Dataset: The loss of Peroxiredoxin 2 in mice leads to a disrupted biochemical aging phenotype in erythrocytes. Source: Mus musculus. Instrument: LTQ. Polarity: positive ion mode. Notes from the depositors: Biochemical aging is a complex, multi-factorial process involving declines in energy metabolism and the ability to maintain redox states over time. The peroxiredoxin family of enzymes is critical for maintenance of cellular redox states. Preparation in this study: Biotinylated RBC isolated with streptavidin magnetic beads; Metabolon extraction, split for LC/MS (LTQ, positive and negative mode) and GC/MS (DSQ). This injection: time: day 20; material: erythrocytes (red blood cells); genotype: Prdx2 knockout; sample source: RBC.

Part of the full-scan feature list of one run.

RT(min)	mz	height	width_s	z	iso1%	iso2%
4.86	666.9	7.8e4	2	-	-	-
4.86	290.3	1.2e5	2	1	20	-
4.86	606.3	9.6e4	2	1	35	-
4.86	688.9	8.6e4	2	-	-	-
4.86	681.6	6.1e4	2	-	-	-
4.87	102.2	3.3e5	97	-	-	-
4.87	618.3	8.9e4	2	-	-	-
4.87	696.4	7.3e4	2	-	-	-
4.88	186.2	5.6e5	2	1	20	-
4.90	418.2	9.8e4	2	-	-	-
4.91	404.1	7.2e4	2	1	26	-
4.92	225.2	1.2e5	2	-	-	-
4.92	218.1	7.2e4	2	-	-	-
4.93	344.3	1.1e5	2	1	30	-
4.93	288.3	9.0e4	2	-	-	-
4.93	304.3	6.2e4	2	-	-	-
4.93	498.2	6.1e4	3	1	31	-
4.94	542.3	8.0e4	2	1	26	-
4.95	377.3	9.3e4	2	1	29	-
4.95	356.1	7.6e4	2	1	32	-
4.95	399.2	6.6e4	3	-	-	-
4.97	347.0	1.4e5	2	1	37	16
4.97	346.0	1.1e5	2	-	-	-
5.00	394.4	7.7e4	2	-	-	-
5.00	311.2	6.6e4	2	-	-	-
5.03	248.0	2.0e5	1	1	23	19
5.03	332.4	1.1e5	2	-	-	-
5.03	253.2	8.6e4	2	-	-	-
5.03	231.1	8.3e4	2	-	-	-
5.05	292.0	4.5e5	2	1	17	-
5.05	297.2	2.1e5	2	1	21	-
5.05	372.4	6.2e4	2	1	39	28
5.05	326.4	6.0e4	2	-	-	-
5.06	300.2	2.7e5	2	1	23	-
5.07	232.1	2.6e5	2	1	17	-
5.07	269.2	1.7e5	2	-	-	-
5.07	264.0	1.5e5	2	1	26	-
5.07	215.1	1.3e5	2	-	-	-
5.07	237.2	6.4e4	2	-	-	-
5.08	302.3	4.6e5	2	1	24	-
